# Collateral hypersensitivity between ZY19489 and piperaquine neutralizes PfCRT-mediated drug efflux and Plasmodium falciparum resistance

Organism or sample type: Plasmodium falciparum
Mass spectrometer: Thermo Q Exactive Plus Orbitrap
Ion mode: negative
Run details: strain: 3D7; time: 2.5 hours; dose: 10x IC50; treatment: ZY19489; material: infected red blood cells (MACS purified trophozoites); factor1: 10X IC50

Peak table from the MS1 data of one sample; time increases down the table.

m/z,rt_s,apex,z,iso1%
263.035,899,2.4e5,-,-
150.024,899,9.6e4,-,-
151.023,899,9.4e4,-,-
165.039,899,7.4e4,-,-
121.030,900,6.4e5,1,7
219.028,900,3.8e5,1,15
261.042,900,2.4e5,-,-
220.027,900,1.3e5,-,-
244.156,900,1.3e5,1,14
151.020,900,1.3e5,-,-
306.046,900,7.7e4,-,-
216.039,900,6.3e4,-,-
174.025,900,6.2e4,-,-
238.038,901,9.9e4,-,-
239.034,901,8.0e4,-,-
219.031,901,6.1e4,-,-
218.032,901,4.7e5,-,-
262.039,901,3.9e5,-,-
217.035,901,2.5e5,-,-
169.087,901,1.8e5,-,-
131.014,901,8.5e4,-,-
260.046,901,7.9e4,-,-
194.031,902,1.5e5,-,-
195.027,902,1.5e5,-,-
323.132,903,8.7e4,-,-
193.034,903,6.0e4,-,-
333.112,904,4.3e5,1,16
320.063,904,3.7e5,1,15
163.062,904,1.3e5,-,-
481.085,904,1.1e5,-,-
495.082,904,9.5e4,-,-
123.625,904,7.9e4,-,-
284.115,904,7.6e4,-,-
129.056,904,2.2e5,1,11
191.093,904,1.8e5,-,-
289.167,904,1.6e5,-,-
344.136,904,1.2e5,1,16
385.188,904,9.8e4,-,-
200.987,904,7.7e4,-,-
270.135,904,6.6e4,-,-
455.230,905,1.0e5,1,23
284.224,906,7.3e4,-,-
286.240,907,5.1e5,-,-
159.124,907,8.9e4,-,-
159.090,907,6.3e4,-,-
174.961,907,6.2e4,-,-
287.129,907,1.2e5,-,-
221.121,907,6.7e4,-,-
317.121,908,2.0e5,-,-
263.112,908,1.1e5,-,-
217.126,908,8.5e4,-,-
286.133,908,8.4e4,-,-
185.099,908,7.6e4,-,-
247.117,908,6.3e5,1,9
202.114,908,5.2e5,1,8
264.131,908,4.9e5,1,8
246.121,908,3.7e5,1,10
241.106,908,3.0e5,1,11
141.093,908,2.9e5,1,11
316.124,908,2.1e5,-,-
326.203,908,1.6e5,1,19
271.121,908,1.6e5,-,-
357.050,908,1.5e5,-,-
287.243,908,9.7e4,-,-
358.225,908,8.5e4,-,-
333.193,908,7.7e4,-,-
167.072,908,7.7e4,-,-
315.128,908,7.1e4,-,-
158.817,908,6.4e4,-,-
169.062,910,6.5e4,-,-
159.107,910,1.8e5,-,-
392.267,910,6.4e4,-,-
159.108,910,5.9e4,-,-
388.272,911,2.2e5,1,20
224.130,911,1.1e5,-,-
245.121,911,7.6e4,-,-
260.100,911,6.4e4,-,-
261.096,911,1.3e5,-,-
231.088,913,9.5e4,-,-
258.135,913,9.3e4,-,-
186.078,913,9.1e4,-,-
345.277,913,2.3e5,1,18
214.145,913,1.1e5,-,-
187.098,914,5.6e5,1,10
174.961,914,6.7e4,-,-
156.103,914,6.2e5,-,-
264.138,914,1.7e5,-,-
242.140,914,1.4e5,-,-
242.213,914,8.4e4,-,-
189.094,916,2.5e5,-,-
250.116,916,1.9e5,-,-
258.101,916,1.4e5,-,-
374.256,916,1.2e5,1,30
232.105,916,6.9e4,-,-
235.097,916,6.4e4,-,-
251.112,917,3.7e5,1,8
191.093,917,1.7e5,-,-
259.098,917,1.6e5,-,-
455.230,917,1.5e5,1,24
439.160,917,1.4e5,1,24
305.198,917,1.0e5,-,-
793.225,917,7.6e4,-,-
387.167,917,7.1e4,-,-
322.135,917,6.7e4,-,-
188.098,917,6.2e4,-,-
481.085,917,4.3e5,1,19
123.626,917,3.5e5,-,-
323.132,917,2.8e5,1,19
480.089,917,1.0e5,-,-
227.091,917,9.9e4,-,-
337.148,917,8.0e4,-,-
313.184,917,6.9e4,-,-
453.214,917,6.4e4,-,-
179.484,917,6.0e4,-,-
385.188,918,4.0e5,1,24
344.136,918,3.3e5,1,19
495.082,918,1.4e5,-,-
360.131,918,1.2e5,-,-
304.554,918,1.2e5,2,22
603.263,918,1.2e5,1,26
215.093,918,9.9e4,-,-
401.183,918,8.2e4,-,-
163.062,918,7.4e4,-,-
123.016,918,6.5e4,-,-
442.210,919,4.5e5,1,31
226.070,919,6.6e4,-,-
471.225,920,1.4e5,1,33
203.093,920,6.5e4,-,-
143.072,920,4.7e5,1,9
186.114,920,2.6e5,1,11
279.107,920,1.7e5,-,-
357.147,920,8.3e4,-,-
225.114,921,4.7e5,1,14
278.111,921,8.9e4,-,-
243.172,921,9.7e4,-,-
233.104,922,2.5e5,-,-
261.135,922,1.2e5,-,-
657.943,922,9.8e4,-,-
204.125,922,7.9e4,-,-
258.208,922,6.4e4,-,-
465.984,923,2.5e5,1,11
188.093,923,1.6e5,-,-
503.961,923,7.0e4,-,-
170.119,923,3.6e5,1,11
198.114,923,1.8e5,-,-
261.042,924,1.2e5,-,-
155.002,924,1.1e5,-,-
328.250,924,1.0e5,1,23
256.961,925,9.2e4,-,-
290.198,925,7.6e4,-,-
217.072,926,5.6e5,1,11
399.324,926,1.4e5,-,-
579.029,926,1.3e5,1,21
168.103,926,2.0e5,-,-
189.077,926,1.5e5,-,-
127.002,926,7.4e4,-,-
302.162,926,6.7e4,-,-
176.101,927,1.9e5,-,-
281.123,927,1.1e5,-,-
217.004,928,3.1e5,1,8
543.967,928,9.3e4,-,-
152.020,928,7.5e4,-,-
159.067,928,2.4e5,-,-
495.082,928,1.3e5,-,-
439.160,928,1.1e5,-,-
142.088,928,1.1e5,-,-
443.230,928,8.6e4,-,-
276.107,928,8.4e4,-,-
481.086,929,2.3e5,1,19
323.132,929,1.8e5,-,-
227.130,929,1.3e5,-,-
153.016,929,1.1e5,-,-
337.148,929,8.3e4,-,-
506.974,929,7.3e4,-,-
163.062,929,2.2e5,-,-
137.025,929,8.1e4,-,-
172.070,930,3.9e5,-,-
130.944,930,2.9e5,-,-
127.077,930,2.2e5,-,-
344.136,930,2.0e5,1,17
457.246,930,1.6e5,1,27
123.625,930,1.2e5,-,-
202.109,930,7.6e4,-,-
169.051,930,6.6e4,-,-
274.167,930,5.7e5,1,15
385.188,930,1.6e5,1,22
360.131,930,9.5e4,-,-
388.946,931,3.0e5,1,6
462.899,931,1.6e5,-,-
305.161,931,1.4e5,-,-
362.921,931,1.0e5,-,-
364.878,931,7.8e4,-,-
395.153,931,7.6e4,-,-
595.278,932,1.3e5,1,37
552.895,932,1.5e5,-,-
571.081,932,9.5e4,-,-
638.033,932,7.9e4,-,-
748.923,933,2.8e5,1,15
658.927,933,2.2e5,-,-
504.945,933,2.0e5,-,-
603.263,933,1.6e5,1,35
411.146,933,1.1e5,1,13
402.996,933,1.0e5,-,-
410.150,933,8.0e4,1,17
441.921,933,7.1e4,-,-
706.877,933,6.8e4,-,-
616.882,933,5.9e4,-,-
387.167,933,9.4e4,1,18
297.128,933,6.9e4,-,-
264.922,933,6.3e4,-,-
585.077,933,5.9e4,-,-
300.219,935,9.7e4,1,19
771.950,936,2.1e5,1,16
400.946,937,2.1e5,1,7
371.539,938,6.0e4,-,-
744.086,938,5.3e5,1,23
524.963,939,7.2e4,-,-
621.931,939,6.2e4,-,-
303.193,939,3.0e5,-,-
603.958,939,1.9e5,1,14
734.866,940,3.0e5,1,14
286.167,940,1.5e5,1,18
703.937,940,1.5e5,-,-
620.428,940,1.1e5,1,9
480.984,941,6.0e5,1,10
366.929,941,1.3e5,1,6
306.193,942,7.4e4,1,15
489.996,943,3.2e5,1,10
357.277,944,8.3e4,1,22
282.149,946,2.3e5,1,13
373.152,949,3.2e5,1,18
313.130,949,3.0e5,1,16
262.039,949,2.8e5,-,-
411.397,949,8.9e4,-,-
359.136,949,5.9e4,1,17
264.138,952,1.3e5,1,14
301.251,952,1.6e5,1,16
361.272,952,8.7e4,1,20
415.356,953,1.9e5,1,26
652.213,955,8.8e4,1,28
275.070,955,1.1e5,1,14
261.042,957,2.1e5,-,-
391.268,962,9.8e4,1,15
392.265,963,2.2e5,1,16
360.182,963,9.1e4,1,13
359.186,963,6.6e4,1,14
300.255,963,1.9e5,-,-
348.150,963,6.4e4,1,18
262.039,964,4.1e5,-,-
256.229,964,3.2e5,1,16
298.239,965,7.8e4,1,17
439.160,965,6.1e4,1,22
333.112,966,3.5e5,1,18
411.146,966,2.6e5,1,16
371.060,966,2.1e5,1,22
410.150,966,1.9e5,1,13
495.082,966,9.8e4,1,18
272.115,966,8.4e4,1,13
603.263,966,7.2e4,1,35
323.132,966,6.8e4,1,19
344.136,966,6.7e4,1,16
367.139,966,6.7e4,1,15
481.086,966,6.0e4,1,17
385.188,966,5.9e4,1,22
272.224,969,7.0e4,1,16
272.151,972,7.7e4,1,15
397.309,973,1.6e5,1,24
399.324,974,2.1e5,-,-
385.309,974,1.1e5,1,23
270.208,975,1.2e5,1,16
260.187,977,1.0e5,1,16
356.209,978,1.1e5,1,18
254.214,978,8.3e4,1,16
535.086,978,7.3e4,2,34
296.188,979,2.7e5,1,17
268.229,979,6.9e4,1,19
292.139,980,7.3e4,1,11
415.319,980,7.2e4,1,23
364.214,982,1.3e5,1,22
350.199,982,5.9e4,1,25
293.081,982,1.7e5,1,21
263.112,982,8.4e4,1,13
250.182,983,8.1e4,1,18
284.224,984,7.2e4,1,17
388.272,988,1.4e5,1,24
273.114,989,5.6e5,1,10
319.214,989,5.5e5,1,17
272.117,989,4.1e5,1,10
264.132,989,3.5e5,1,9
327.200,989,3.1e5,1,18
517.424,989,1.3e5,1,30
357.050,989,1.2e5,1,11
341.196,989,1.1e5,1,18
287.130,989,9.6e4,1,10
326.203,989,7.3e4,1,13
317.121,990,1.5e5,1,9
316.125,990,1.4e5,1,8
271.121,990,1.0e5,1,9
432.262,990,7.1e4,1,22
286.133,990,6.8e4,1,11
261.135,991,9.2e4,1,14
256.156,992,9.5e4,1,15
339.146,994,1.0e5,1,18
808.121,994,7.2e4,1,25
286.240,995,6.3e5,1,17
392.265,996,1.4e5,1,18
391.268,996,6.4e4,1,14
296.188,997,1.4e5,1,18
264.245,997,6.7e4,1,18
300.219,998,1.0e5,1,19
355.141,998,9.6e4,1,19
359.126,1001,1.1e5,1,16
282.149,1002,3.3e5,1,14
406.282,1002,1.9e5,1,22
359.186,1002,7.5e4,1,13
393.290,1002,6.6e4,1,23
357.314,1003,4.9e5,1,22
268.229,1003,1.8e5,1,17
360.183,1003,1.0e5,1,12
272.168,1003,7.9e4,1,20
292.178,1003,7.6e4,1,16
355.262,1006,1.8e5,1,19
299.235,1006,6.1e4,-,-
413.340,1007,7.7e4,1,27
634.323,1008,4.2e5,1,29
287.199,1008,4.1e5,1,14
258.172,1008,1.0e5,1,13
279.107,1008,8.5e4,1,9
263.154,1008,8.4e4,1,16
273.183,1008,8.3e4,1,14
259.167,1010,2.6e5,1,13
306.155,1011,5.9e4,1,9
339.146,1012,8.9e4,1,16
345.277,1014,9.1e4,-,-
317.158,1016,4.2e5,1,2
294.133,1016,1.7e5,1,14
285.256,1016,8.3e4,1,18
425.267,1016,6.5e4,1,23
459.309,1016,6.5e4,1,24
262.039,1016,5.2e5,-,-
261.043,1016,3.2e5,-,-
326.198,1020,1.8e5,1,18
254.141,1022,1.8e5,1,15
302.198,1022,1.6e5,-,-
268.120,1022,8.3e4,1,14
258.136,1025,8.5e4,1,13
261.043,1027,3.3e5,-,-
355.141,1027,1.3e5,1,19
250.182,1027,6.5e4,-,-
262.039,1028,5.3e5,-,-
263.035,1028,3.5e5,-,-
307.042,1028,1.0e5,-,-
351.267,1028,9.5e4,1,22
306.046,1029,1.9e5,-,-
305.050,1029,1.4e5,-,-
260.046,1029,1.1e5,-,-
392.265,1031,1.6e5,1,18
391.268,1031,8.1e4,1,16
892.409,1031,1.3e5,1,46
445.701,1031,8.0e4,2,47
339.146,1031,6.3e4,1,20
310.240,1032,2.1e5,1,19
404.288,1032,7.4e4,-,-
405.284,1033,5.7e5,-,-
382.259,1034,6.7e4,1,18
660.247,1035,8.7e4,1,29
324.255,1036,8.7e4,1,20
303.193,1037,1.0e5,1,16
334.148,1037,9.7e4,1,10
529.424,1037,8.1e4,1,28
290.140,1037,7.7e4,1,9
317.245,1037,3.2e5,1,17
333.151,1037,9.5e4,-,-
274.167,1039,6.4e5,1,14
264.138,1039,2.4e5,1,13
252.198,1039,6.0e4,1,17
426.108,1039,5.9e4,1,15
261.135,1039,9.0e4,1,13
342.230,1040,1.8e5,1,19
429.371,1041,1.3e5,1,27
499.413,1041,1.1e5,1,30
256.120,1041,6.9e4,1,13
284.188,1042,6.3e5,1,15
397.309,1042,1.9e5,1,24
352.248,1042,6.6e4,1,21
332.263,1042,2.8e5,1,20
331.266,1042,7.1e4,1,19
376.270,1043,1.9e5,1,16
375.273,1043,8.6e4,1,17
284.224,1046,5.5e5,1,17
366.233,1046,6.8e4,1,21
278.177,1046,3.0e5,1,16
483.418,1048,7.6e4,1,30
271.240,1049,9.2e4,1,15
258.136,1050,2.9e5,1,14
383.293,1050,7.5e4,1,23
331.262,1050,6.8e4,-,-
364.161,1050,6.1e4,-,-
250.182,1050,3.2e5,1,15
258.172,1050,2.2e5,1,16
